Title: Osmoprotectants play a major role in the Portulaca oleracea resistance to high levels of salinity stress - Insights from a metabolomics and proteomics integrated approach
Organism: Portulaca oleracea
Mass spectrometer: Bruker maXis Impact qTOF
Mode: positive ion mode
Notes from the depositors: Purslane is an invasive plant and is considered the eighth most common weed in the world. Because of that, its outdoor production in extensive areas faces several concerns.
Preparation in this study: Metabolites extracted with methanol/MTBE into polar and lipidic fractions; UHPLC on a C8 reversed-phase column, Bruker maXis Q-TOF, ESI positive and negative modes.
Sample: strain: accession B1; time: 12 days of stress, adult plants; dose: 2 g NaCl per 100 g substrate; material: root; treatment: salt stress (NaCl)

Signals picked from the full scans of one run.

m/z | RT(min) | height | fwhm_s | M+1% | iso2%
479.2 | 15.79 | 3.3e3 | 5 | - | -
512.4 | 15.80 | 5.7e3 | 5 | 38 | -
102.1 | 15.81 | 1.0e4 | 3 | - | -
473.3 | 15.81 | 6.6e3 | 5 | - | -
385.3 | 15.81 | 2.9e4 | 3 | 22 | -
429.3 | 15.81 | 1.3e4 | 5 | 33 | -
341.3 | 15.82 | 4.5e4 | 5 | 25 | 3
297.2 | 15.82 | 1.6e4 | 6 | 25 | -
363.3 | 15.82 | 1.4e4 | 5 | 22 | -
468.4 | 15.82 | 5.4e3 | 6 | - | -
407.3 | 15.82 | 4.4e3 | 5 | - | -
275.3 | 15.82 | 4.1e3 | 5 | - | -
637.9 | 15.82 | 3.3e3 | 28 | - | -
319.3 | 15.83 | 1.5e4 | 5 | 25 | -
424.4 | 15.83 | 5.7e3 | 5 | - | -
357.2 | 15.83 | 4.9e3 | 5 | - | -
401.3 | 15.83 | 3.2e3 | 5 | - | -
399.3 | 15.83 | 1.1e4 | 5 | - | -
151.1 | 15.83 | 3.1e3 | 8 | - | -
635.5 | 15.84 | 2.6e3 | 28 | - | -
102.1 | 15.85 | 1.0e4 | 1 | - | -
355.3 | 15.86 | 1.1e4 | 8 | - | -
217.1 | 15.88 | 3.2e3 | 91 | - | -
658.5 | 15.89 | 4.4e3 | 20 | - | -
527.4 | 15.89 | 3.0e3 | 4 | - | -
663.5 | 15.89 | 2.7e3 | 30 | 56 | -
619.4 | 15.90 | 3.6e3 | 22 | 54 | -
370.3 | 15.90 | 2.7e3 | 4 | - | -
637.3 | 15.90 | 2.9e3 | 3 | - | -
570.5 | 15.92 | 7.8e3 | 23 | - | -
614.5 | 15.93 | 5.2e3 | 29 | 45 | -
575.4 | 15.94 | 4.7e3 | 19 | - | -
571.5 | 15.94 | 3.0e3 | 14 | - | -
371.2 | 15.94 | 2.6e3 | 10 | - | -
531.4 | 15.94 | 6.6e3 | 26 | 39 | -
488.4 | 15.94 | 3.0e3 | 17 | - | -
591.4 | 15.94 | 2.9e3 | 10 | 44 | -
526.4 | 15.95 | 8.7e3 | 30 | 38 | -
377.3 | 15.95 | 7.3e3 | 26 | - | -
483.4 | 15.95 | 2.6e3 | 24 | - | -
421.4 | 15.96 | 3.8e3 | 10 | - | -
355.3 | 15.97 | 1.6e4 | 14 | 26 | -
487.4 | 15.97 | 9.6e3 | 25 | - | -
399.3 | 15.98 | 1.6e4 | 22 | - | -
482.4 | 15.98 | 8.5e3 | 27 | - | -
333.3 | 15.98 | 5.4e3 | 16 | - | -
547.4 | 15.98 | 4.5e3 | 23 | - | -
421.3 | 15.98 | 4.1e3 | 3 | - | -
438.4 | 15.98 | 4.9e3 | 25 | - | -
503.3 | 15.98 | 2.8e3 | 18 | - | -
443.3 | 15.99 | 1.4e4 | 27 | - | -
87.0 | 15.99 | 4.3e3 | 57 | - | -
400.3 | 16.00 | 4.2e3 | 25 | - | -
488.4 | 16.00 | 2.8e3 | 2 | - | -
102.1 | 16.01 | 1.1e4 | 5 | - | -
575.4 | 16.01 | 3.3e3 | 2 | - | -
284.3 | 16.01 | 2.9e3 | 27 | - | -
444.3 | 16.02 | 4.0e3 | 25 | - | -
579.9 | 16.04 | 3.3e3 | 17 | - | -
421.3 | 16.04 | 2.9e3 | 5 | - | -
559.4 | 16.05 | 2.7e3 | 5 | - | -
619.4 | 16.07 | 2.6e3 | 14 | - | -
102.1 | 16.09 | 1.1e4 | 5 | - | -
575.4 | 16.09 | 4.0e3 | 9 | 31 | -
195.1 | 16.15 | 3.8e3 | 13 | - | -
355.3 | 16.15 | 1.0e4 | 6 | - | -
421.3 | 16.16 | 2.8e3 | 4 | - | -
256.3 | 16.20 | 2.6e3 | 14 | - | -
256.3 | 16.21 | 9.3e3 | 6 | - | -
338.3 | 16.23 | 5.0e3 | 7 | - | -
413.3 | 16.27 | 2.7e3 | 6 | - | -
425.3 | 16.28 | 5.6e3 | 5 | 32 | -
283.3 | 16.30 | 4.8e3 | 2 | - | -
261.1 | 16.32 | 3.0e3 | 88 | - | -
369.3 | 16.32 | 4.6e3 | 6 | - | -
311.3 | 16.32 | 3.8e3 | 8 | - | -
102.1 | 16.33 | 1.2e4 | 12 | - | -
265.3 | 16.37 | 4.9e3 | 7 | - | -
282.3 | 16.37 | 5.2e4 | 7 | 21 | -
102.1 | 16.37 | 1.2e4 | 2 | - | -
194.1 | 16.38 | 2.7e3 | 9 | - | -
247.2 | 16.38 | 2.7e3 | 7 | - | -
102.1 | 16.39 | 1.1e4 | 3 | - | -
696.0 | 16.45 | 2.9e3 | 47 | - | -
270.3 | 16.46 | 3.8e3 | 6 | - | -
397.3 | 16.46 | 9.5e3 | 19 | - | -
371.1 | 16.49 | 2.8e3 | 19 | - | -
398.3 | 16.51 | 2.9e3 | 15 | - | -
413.3 | 16.54 | 4.9e3 | 10 | 44 | -
394.3 | 16.60 | 6.7e3 | 7 | - | -
413.3 | 16.62 | 3.6e3 | 9 | - | -
457.3 | 16.63 | 4.3e3 | 14 | - | -
409.3 | 16.64 | 5.0e3 | 7 | - | -
259.2 | 16.65 | 2.6e3 | 11 | - | -
101.1 | 16.66 | 1.2e4 | 95 | - | -
393.3 | 16.67 | 3.5e4 | 11 | - | -
409.3 | 16.67 | 5.9e3 | 4 | 35 | -
371.3 | 16.67 | 6.1e3 | 10 | 32 | -
305.1 | 16.71 | 9.9e3 | 12 | - | -
495.2 | 16.71 | 5.1e3 | 13 | 33 | -
457.3 | 16.72 | 3.0e3 | 9 | - | -
435.3 | 16.74 | 3.5e3 | 7 | - | -
323.1 | 16.74 | 8.8e3 | 10 | - | -
479.2 | 16.74 | 6.6e3 | 12 | 34 | -
413.3 | 16.75 | 3.4e3 | 7 | - | -
457.3 | 16.83 | 2.9e3 | 3 | - | -
371.2 | 16.87 | 6.6e3 | 10 | - | -
124.0 | 16.87 | 1.1e4 | 11 | - | -
130.2 | 16.87 | 4.5e3 | 13 | - | -
145.0 | 16.89 | 6.8e3 | 9 | - | -
608.9 | 16.89 | 3.9e3 | 19 | 34 | -
122.0 | 16.90 | 2.4e4 | 18 | - | -
439.1 | 16.90 | 3.6e3 | 5 | - | -
609.4 | 16.90 | 3.3e3 | 16 | 40 | -
325.3 | 16.90 | 5.3e3 | 5 | - | -
611.4 | 16.90 | 4.1e3 | 7 | - | -
309.1 | 16.90 | 4.0e3 | 93 | - | -
217.1 | 16.90 | 3.1e3 | 9 | - | -
669.4 | 16.91 | 3.3e3 | 6 | - | -
611.9 | 16.91 | 3.0e3 | 7 | - | -
501.4 | 16.91 | 2.7e3 | 8 | - | -
227.0 | 16.91 | 1.1e4 | 5 | - | -
91.0 | 16.91 | 1.0e4 | 6 | - | -
159.0 | 16.91 | 6.9e3 | 5 | - | -
393.3 | 16.91 | 4.3e3 | 4 | - | -
362.9 | 16.91 | 2.8e3 | 4 | - | -
102.1 | 16.92 | 2.5e4 | 11 | 8 | -
132.0 | 16.92 | 8.1e3 | 17 | - | -
369.3 | 16.92 | 5.6e3 | 8 | 32 | -
256.3 | 16.92 | 3.7e3 | 11 | - | -
666.9 | 16.92 | 3.2e3 | 12 | - | -
669.9 | 16.92 | 2.8e3 | 8 | - | -
457.3 | 16.93 | 3.9e3 | 9 | - | -
413.3 | 16.94 | 5.1e3 | 8 | - | -
261.1 | 16.94 | 2.7e3 | 4 | - | -
174.9 | 16.95 | 3.6e3 | 9 | - | -
462.9 | 16.95 | 3.0e3 | 6 | - | -
619.4 | 16.96 | 3.0e3 | 6 | - | -
242.9 | 16.96 | 1.4e4 | 8 | - | -
378.9 | 16.96 | 4.2e3 | 7 | - | -
667.0 | 16.97 | 3.5e3 | 6 | - | -
394.9 | 16.98 | 3.9e3 | 6 | - | -
326.9 | 16.98 | 2.9e3 | 6 | - | -
258.9 | 16.99 | 1.4e4 | 7 | - | -
385.3 | 16.99 | 4.0e3 | 5 | - | -
478.8 | 16.99 | 3.5e3 | 5 | - | -
557.1 | 16.99 | 3.2e3 | 10 | - | -
289.0 | 16.99 | 3.1e3 | 10 | - | -
248.9 | 16.99 | 2.9e3 | 7 | - | -
194.1 | 17.00 | 6.2e3 | 11 | - | -
410.8 | 17.00 | 4.3e3 | 5 | - | -
494.8 | 17.00 | 3.1e3 | 5 | - | -
274.9 | 17.00 | 1.4e4 | 5 | - | -
190.9 | 17.00 | 6.3e3 | 6 | - | -
276.9 | 17.00 | 3.7e3 | 5 | - | -
124.9 | 17.01 | 3.2e3 | 6 | - | -
122.9 | 17.01 | 1.6e4 | 6 | - | -
342.9 | 17.01 | 3.9e3 | 4 | - | -
290.8 | 17.01 | 3.3e3 | 4 | - | -
206.9 | 17.01 | 3.3e3 | 4 | - | -
112.9 | 17.01 | 2.9e3 | 8 | - | -
264.8 | 17.02 | 3.8e3 | 5 | - | -
606.4 | 17.02 | 3.3e3 | 6 | - | -
616.9 | 17.02 | 2.7e3 | 8 | - | -
178.1 | 17.02 | 1.5e4 | 4 | 16 | -
368.4 | 17.03 | 3.9e3 | 9 | - | -
664.5 | 17.03 | 2.8e3 | 6 | - | -
325.3 | 17.05 | 8.2e3 | 5 | 21 | 27
403.1 | 17.05 | 5.6e3 | 6 | - | -
262.0 | 17.05 | 4.5e3 | 3 | - | -
387.1 | 17.06 | 7.0e3 | 2 | - | -
246.1 | 17.06 | 2.7e3 | 3 | - | -
118.1 | 17.06 | 3.7e4 | 1 | - | -
247.2 | 17.06 | 1.3e4 | 1 | - | -
156.0 | 17.06 | 1.3e4 | 1 | - | -
284.3 | 17.06 | 1.1e4 | 2 | 22 | -
465.2 | 17.07 | 5.4e3 | 1 | - | -
467.8 | 17.07 | 4.3e3 | 3 | - | -
485.8 | 17.07 | 2.8e3 | 3 | - | -
115.0 | 17.07 | 1.5e4 | 1 | - | -
180.0 | 17.07 | 1.1e4 | 3 | - | -
471.8 | 17.07 | 9.0e3 | 2 | - | -
320.9 | 17.07 | 6.5e3 | 3 | - | -
128.0 | 17.07 | 6.4e3 | 2 | - | -
453.8 | 17.07 | 5.4e3 | 2 | - | -
134.0 | 17.07 | 5.4e3 | 18 | - | -
133.0 | 17.07 | 5.3e3 | 2 | - | -
302.9 | 17.07 | 5.3e3 | 2 | - | -
182.0 | 17.07 | 4.4e3 | 2 | - | -
489.8 | 17.07 | 3.7e3 | 2 | - | -
135.9 | 17.07 | 3.5e3 | 2 | - | -
322.9 | 17.07 | 3.4e3 | 3 | - | -
513.8 | 17.07 | 3.4e3 | 2 | - | -
531.9 | 17.07 | 3.0e3 | 1 | - | -
205.0 | 17.07 | 2.8e3 | 3 | - | -
99.5 | 17.08 | 2.4e5 | 1 | - | -
97.0 | 17.08 | 1.9e5 | 1 | - | -
144.0 | 17.08 | 1.2e5 | 2 | - | -
162.0 | 17.08 | 6.7e4 | 2 | 5 | 28
185.0 | 17.08 | 5.2e4 | 3 | - | -
